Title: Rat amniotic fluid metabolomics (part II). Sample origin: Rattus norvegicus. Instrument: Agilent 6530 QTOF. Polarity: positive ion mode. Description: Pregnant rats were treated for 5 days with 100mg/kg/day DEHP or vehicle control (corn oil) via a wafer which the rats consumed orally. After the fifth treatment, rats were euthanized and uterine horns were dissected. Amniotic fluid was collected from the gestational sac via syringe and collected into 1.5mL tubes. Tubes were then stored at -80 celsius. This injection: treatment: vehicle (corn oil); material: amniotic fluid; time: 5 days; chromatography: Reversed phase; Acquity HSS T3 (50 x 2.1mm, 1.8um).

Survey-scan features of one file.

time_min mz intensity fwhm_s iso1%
23.94 305.019 2.7e3 64 -
23.94 899.718 1.9e3 32 68
23.95 927.740 6.9e3 30 -
23.95 304.945 2.5e3 5 -
23.95 318.942 2.3e3 8 -
23.95 255.944 2.2e3 9 -
23.95 905.755 2.0e3 4 70
23.95 688.547 1.9e3 9 -
23.96 409.754 1.0e4 4 50
23.96 780.548 7.4e3 9 53
23.96 855.733 3.2e3 41 37
23.96 158.995 2.3e3 10 -
23.96 319.201 2.1e3 5 -
23.97 827.708 3.1e3 10 67
23.97 295.195 3.0e3 7 -
23.97 470.367 2.7e3 4 -
23.97 286.932 2.0e3 11 -
23.98 64.016 3.7e3 41 -
23.98 447.394 3.2e3 3 -
23.98 485.359 3.1e3 5 41
23.98 445.366 2.6e3 5 40
23.98 854.565 2.1e3 2 -
23.98 558.485 4.2e3 3 50
23.98 748.569 3.1e3 3 -
23.98 446.764 2.3e3 3 -
23.98 545.831 2.2e3 4 -
23.99 802.534 1.1e4 8 54
24.00 876.551 3.4e3 4 -
24.00 740.523 2.4e3 6 -
24.01 783.518 8.2e3 6 -
24.01 407.767 3.1e3 4 -
24.01 379.253 2.4e3 9 -
24.01 772.536 1.9e3 4 -
24.02 381.251 7.1e3 4 48
24.02 799.533 5.8e3 4 48
24.02 777.516 5.5e3 4 -
24.02 741.530 3.9e3 5 70
24.02 776.574 3.7e3 4 -
24.02 782.525 3.0e3 5 80
24.02 808.530 2.8e3 5 -
24.02 759.042 2.6e3 4 104
24.02 762.042 2.0e3 4 47
24.03 401.764 1.1e4 4 48
24.03 805.504 7.6e3 4 53
24.03 731.535 7.5e3 3 68
24.03 494.684 7.0e3 3 74
24.03 373.263 5.5e3 4 35
24.03 785.519 4.9e3 5 -
24.03 788.027 4.8e3 4 60
24.03 751.532 3.9e3 3 85
24.03 791.034 3.2e3 4 42
24.03 781.542 2.8e3 5 -
24.03 797.489 2.7e3 3 -
24.03 744.206 2.6e3 3 158
24.03 400.251 2.5e3 5 -
24.03 758.040 2.5e3 2 -
24.03 422.231 2.4e3 5 43
24.03 753.027 2.3e3 4 -
24.03 856.516 2.3e3 5 -
24.03 399.766 2.3e3 5 -
24.03 423.241 2.1e3 3 -
24.03 501.353 2.1e3 4 72
24.03 383.790 1.9e3 3 -
24.03 724.209 1.9e3 2 -
24.03 784.519 5.2e3 5 -
24.03 795.517 4.4e3 4 -
24.03 855.524 3.5e3 5 -
24.03 786.037 3.4e3 4 127
24.03 482.035 2.2e3 3 100
24.03 104.108 2.0e3 5 -
24.03 821.511 2.0e3 4 64
24.03 397.257 1.9e3 3 -
24.04 830.564 9.3e3 7 59
24.04 434.762 6.9e3 4 54
24.04 408.235 4.3e3 5 -
24.06 724.561 7.4e3 4 -
24.06 752.527 6.3e3 6 42
24.06 205.988 2.4e3 33 -
24.06 290.932 2.3e3 72 -
24.08 768.561 2.4e3 4 -
24.08 724.029 3.2e3 4 -
24.08 368.392 2.4e3 3 -
24.08 384.752 2.1e3 4 -
24.09 403.755 2.3e3 5 42
24.09 202.997 1.9e3 6 -
24.10 422.762 1.1e4 5 62
24.10 796.510 9.8e3 5 49
24.10 786.486 8.1e3 4 -
24.10 790.511 6.8e3 3 -
24.10 788.497 3.6e3 4 49
24.10 450.300 3.5e3 4 34
24.10 896.538 2.2e3 4 -
24.10 775.533 1.9e3 4 -
24.11 806.569 1.1e4 5 49
24.11 381.734 6.0e3 3 46
24.11 437.728 4.2e3 4 52
24.11 424.728 3.4e3 3 -
24.11 382.731 2.6e3 4 58
24.11 170.992 1.9e3 6 -
24.11 737.561 1.9e3 10 -
24.12 726.015 2.9e3 3 -
24.12 766.537 2.8e3 5 58
24.13 780.520 2.6e3 3 -
24.13 191.021 2.4e3 52 -
24.13 127.956 8.6e3 5 -
24.13 709.553 2.0e3 15 -
24.14 309.208 2.5e3 10 -
24.14 117.956 2.1e3 16 -
24.15 127.979 6.3e3 3 -
24.15 185.110 5.5e3 12 -
24.15 453.334 2.4e3 4 -
24.16 751.573 1.0e4 5 46
24.16 438.348 6.8e3 3 33
24.16 827.709 5.6e3 8 -
24.16 367.336 5.1e3 4 30
24.16 167.064 5.0e3 9 -
24.16 182.970 5.0e3 15 -
24.16 929.756 4.4e3 12 54
24.16 416.366 4.2e3 4 32
24.16 411.263 2.4e3 6 -
24.16 415.358 2.3e3 4 -
24.16 393.268 2.1e3 7 -
24.16 128.976 2.1e3 11 -
24.17 853.725 8.2e3 10 61
24.17 730.590 7.6e3 3 31
24.17 927.742 6.4e3 16 65
24.17 877.730 5.6e3 12 64
24.17 272.946 4.0e3 8 -
24.17 360.325 3.5e3 11 28
24.17 158.999 2.3e3 14 -
24.17 304.261 2.1e3 11 -
24.18 304.943 2.4e3 7 -
24.18 481.403 3.9e3 6 -
24.18 445.369 3.9e3 15 41
24.18 214.985 3.2e3 45 -
24.18 851.709 2.6e3 17 68
24.18 304.948 2.3e3 6 -
24.18 318.945 2.1e3 9 -
24.18 336.224 2.0e3 15 -
24.19 469.366 1.1e4 4 32
24.19 485.361 4.9e3 8 37
24.19 429.373 4.1e3 5 36
24.19 905.768 1.9e3 8 -
24.21 305.018 2.6e3 18 -
24.22 816.514 6.9e3 6 46
24.22 394.744 6.0e3 7 -
24.22 752.026 4.6e3 4 32
24.22 445.723 2.0e3 4 53
24.23 812.499 1.0e4 6 -
24.23 450.735 5.0e3 5 50
24.23 814.504 4.5e3 6 54
24.23 311.153 2.7e3 7 -
24.23 387.753 2.0e3 5 58
24.23 438.236 1.9e3 7 -
24.24 373.272 4.7e3 4 -
24.24 752.032 4.2e3 5 35
24.24 738.043 4.1e3 4 131
24.24 741.052 3.3e3 4 109
24.24 785.538 2.8e3 5 -
24.24 381.259 2.8e3 4 49
24.24 836.485 2.7e3 6 70
24.24 786.521 2.7e3 6 -
24.24 382.255 2.2e3 4 -
24.24 760.520 2.0e3 5 72
24.24 395.238 4.3e3 6 64
24.24 707.593 4.1e3 4 -
24.24 795.558 2.6e3 5 -
24.24 835.495 2.3e3 5 -
24.25 414.248 2.7e3 4 60
24.25 382.250 2.2e3 4 -
24.25 424.259 2.0e3 5 66
24.25 402.257 2.0e3 2 -
24.26 791.543 5.0e3 5 82
24.26 788.536 3.9e3 4 72
24.26 764.529 2.8e3 6 66
24.26 797.527 2.1e3 7 -
24.26 825.538 2.1e3 4 -
24.27 908.488 2.9e3 7 60
24.27 479.331 2.3e3 5 -
24.28 896.538 6.0e3 4 60
24.28 182.971 4.4e3 30 -
24.28 890.518 2.9e3 7 -
24.29 739.573 8.9e3 4 56
24.29 367.337 6.7e3 5 28
24.29 717.591 5.3e3 5 42
24.29 886.501 4.8e3 8 -
24.29 155.002 4.1e3 5 -
24.29 888.514 2.6e3 3 -
24.29 487.740 2.3e3 4 64
24.29 304.943 2.0e3 4 -
24.29 127.957 9.4e3 12 -
24.29 378.273 5.2e3 5 54
24.29 827.704 4.7e3 7 -
24.29 365.316 2.6e3 4 -
24.31 780.041 3.1e3 5 -
24.31 817.051 2.3e3 3 89
24.32 389.737 3.9e3 4 53
24.32 776.540 2.6e3 5 81
24.32 958.484 1.9e3 7 86
24.33 887.503 2.8e3 7 77
24.33 741.535 2.6e3 3 -
24.33 814.046 2.0e3 7 -
24.34 810.529 8.2e3 4 95
24.34 884.497 8.1e3 5 53
24.34 419.749 7.6e3 5 60
24.34 874.505 4.1e3 6 54
24.34 856.508 3.8e3 3 80
24.34 876.475 3.0e3 5 72
24.34 412.763 2.7e3 6 -
24.34 762.512 2.7e3 3 -
24.34 470.731 2.6e3 5 -
24.34 361.168 8.2e3 4 26
24.34 475.741 7.2e3 5 18
24.34 835.533 5.5e3 4 84
24.34 462.742 5.2e3 5 -
24.34 420.750 3.9e3 6 51
24.34 820.529 3.1e3 7 65
24.34 343.195 2.8e3 6 -
24.34 831.543 2.5e3 3 -
24.34 934.503 2.5e3 5 69
24.34 562.679 2.4e3 4 94
24.34 867.016 2.4e3 4 50
24.35 577.283 2.5e3 6 -
24.36 823.537 3.8e3 7 68
24.37 742.538 1.1e4 5 44
24.37 789.543 9.4e3 5 93
24.37 720.555 8.1e3 4 43
24.37 379.755 5.3e3 5 47
24.37 591.264 5.1e3 8 42
24.38 792.550 1.1e4 5 91
24.38 750.586 7.7e3 4 59
24.38 798.531 4.3e3 5 80
24.38 841.516 2.5e3 8 -
24.38 538.518 2.3e3 4 -
24.39 860.499 5.5e3 6 61
24.39 753.589 2.5e3 4 -
24.39 385.281 1.9e3 6 -
24.39 777.544 8.3e3 4 100
24.39 842.524 7.7e3 5 52
24.39 854.563 7.4e3 6 49
24.39 407.750 6.1e3 5 54
24.39 337.169 5.5e3 5 -
24.39 450.740 3.8e3 6 55
24.39 786.533 3.4e3 4 95
24.39 408.749 3.1e3 5 54
24.39 833.562 3.1e3 5 -
24.39 400.761 2.7e3 5 -
24.39 852.485 2.7e3 4 -
24.39 339.171 2.4e3 4 -
24.39 796.532 2.1e3 8 63
24.39 845.523 1.9e3 7 67
24.39 834.524 1.9e3 6 -
24.40 838.511 1.1e4 5 51
24.40 827.607 7.6e3 3 -
24.40 463.742 5.4e3 5 51
24.40 422.288 4.7e3 5 -
24.40 435.773 2.8e3 6 46
24.40 319.199 2.1e3 6 -
24.40 458.729 2.0e3 6 -
24.40 856.547 2.0e3 4 -
24.41 781.049 1.1e4 4 -
24.41 850.512 3.4e3 7 -
24.44 395.224 2.2e3 5 -
24.44 295.191 2.2e3 4 -
24.44 803.049 1.9e3 6 -
24.45 403.246 4.5e3 5 37
24.45 178.950 2.1e3 11 -
24.45 792.572 2.0e3 2 -
24.46 402.747 9.4e3 3 41
24.46 766.542 7.0e3 4 58
24.46 898.555 5.2e3 5 67
24.46 826.612 4.7e3 4 -
24.46 888.526 4.6e3 5 63
24.46 788.529 3.7e3 6 -
24.46 806.055 2.6e3 5 -
24.46 910.511 2.0e3 12 -
24.47 927.738 4.3e3 6 -
24.47 504.345 3.6e3 8 32
24.47 714.543 3.3e3 5 50
24.47 892.531 2.6e3 6 -
24.47 488.749 2.5e3 4 51
24.47 475.748 2.3e3 4 -
24.48 475.460 5.2e3 4 42
24.48 272.947 2.7e3 8 -
24.48 692.560 2.7e3 5 -
24.48 432.756 2.0e3 4 53
24.49 453.478 5.4e3 7 35
24.49 185.110 4.9e3 6 -
24.49 392.762 3.9e3 6 -
24.49 128.976 1.9e3 5 -
24.50 768.553 9.9e3 11 -
24.50 746.570 6.5e3 5 50
24.50 144.978 4.9e3 9 -
24.50 146.959 2.8e3 14 -
24.51 167.067 4.7e3 7 -
24.51 485.361 3.0e3 8 42
24.51 451.377 2.5e3 4 -
24.52 515.373 4.4e3 5 30
24.52 445.369 4.0e3 6 38
24.52 929.755 2.8e3 10 64
24.53 770.515 1.0e4 5 54
24.53 497.397 6.3e3 5 32
24.53 158.997 2.3e3 8 -
24.53 142.030 2.0e3 11 -
24.54 309.210 2.1e3 9 -
24.54 128.981 2.1e3 4 -
24.54 776.591 2.1e3 5 -
24.54 127.957 8.8e3 5 -
24.54 170.992 1.9e3 6 -
24.55 214.983 2.2e3 9 -
24.56 812.556 4.2e3 6 -
24.56 155.128 2.2e3 32 -
24.56 304.261 2.1e3 13 -
24.57 586.518 4.1e3 5 45
24.58 211.933 2.0e3 13 -
24.58 842.562 2.0e3 4 -
24.59 821.574 5.2e3 4 -
24.59 427.257 4.9e3 5 64
24.59 751.076 4.8e3 3 74
24.59 777.063 4.3e3 4 110
24.59 811.556 4.2e3 5 -
24.59 813.554 3.3e3 7 -
24.59 822.567 3.1e3 5 -
24.59 803.555 2.9e3 2 60
24.59 868.531 2.7e3 6 64
24.59 828.550 2.5e3 9 -
24.59 802.557 2.3e3 3 -
24.59 411.265 2.1e3 5 -
24.59 413.264 1.9e3 6 -
24.59 709.558 5.0e3 6 55
24.59 874.552 4.4e3 9 55
24.59 769.556 4.3e3 9 -
24.59 789.058 4.1e3 4 53
24.59 864.526 3.6e3 9 51
24.59 422.244 3.4e3 4 66
24.59 414.774 3.4e3 5 44
24.59 905.757 3.4e3 6 -
24.59 851.706 3.3e3 13 51
24.59 833.566 3.2e3 8 -
24.59 710.072 2.7e3 3 -
24.59 816.048 2.6e3 6 -
24.59 117.955 2.3e3 20 -
24.59 883.533 2.0e3 11 -
24.59 760.564 2.0e3 9 -
24.60 718.573 8.8e3 5 52
24.60 752.595 7.1e3 3 -
24.60 747.038 6.1e3 3 68
24.60 378.766 5.4e3 4 54
24.60 877.728 5.2e3 14 57
24.60 360.325 3.9e3 13 34
24.60 867.738 2.8e3 10 64
24.60 706.540 2.5e3 3 -
24.60 785.030 2.5e3 9 -
24.60 858.575 2.5e3 4 -
24.60 727.552 2.2e3 4 -
24.60 852.691 1.9e3 6 -
24.60 706.028 1.9e3 3 -
24.61 402.762 1.1e4 3 55
24.61 855.739 7.3e3 8 67
24.61 927.742 5.5e3 11 68
24.61 853.723 5.3e3 14 59
24.61 786.032 4.4e3 4 44
24.61 774.032 4.2e3 6 40
24.61 669.561 4.1e3 6 59
24.61 762.482 3.8e3 4 -
24.61 765.023 2.4e3 3 41
24.61 765.536 2.1e3 5 47
24.61 973.722 2.0e3 8 73
24.61 930.753 1.9e3 4 82
24.62 407.328 5.2e3 3 -
24.62 501.476 4.9e3 3 39
24.62 436.777 3.0e3 5 -
24.62 778.551 3.0e3 5 67
24.62 906.765 2.1e3 13 -
24.63 856.579 6.9e3 11 61
24.63 834.597 4.7e3 5 53
24.63 778.544 3.1e3 5 66
24.63 417.769 2.9e3 5 53
24.63 798.548 2.6e3 5 74
24.63 479.494 2.5e3 4 -
24.63 477.394 2.2e3 5 -
24.63 752.063 1.9e3 4 -
24.64 774.542 1.0e4 6 55
24.64 406.750 6.4e3 6 60
24.64 797.558 4.5e3 2 -
24.64 791.557 2.9e3 5 -
24.64 808.020 1.9e3 3 -
24.64 829.616 8.0e3 5 -
24.65 815.559 1.1e4 6 -
24.65 829.623 8.8e3 5 -
24.65 792.589 7.1e3 3 67
24.65 782.546 4.7e3 3 -
24.65 876.508 2.1e3 8 -
24.66 783.036 3.2e3 6 95
24.66 886.506 2.7e3 8 -
24.67 816.531 6.8e3 2 50
24.67 787.539 5.2e3 4 89
24.67 423.295 3.7e3 5 -
24.67 783.029 3.4e3 6 90
24.67 415.769 3.2e3 13 73
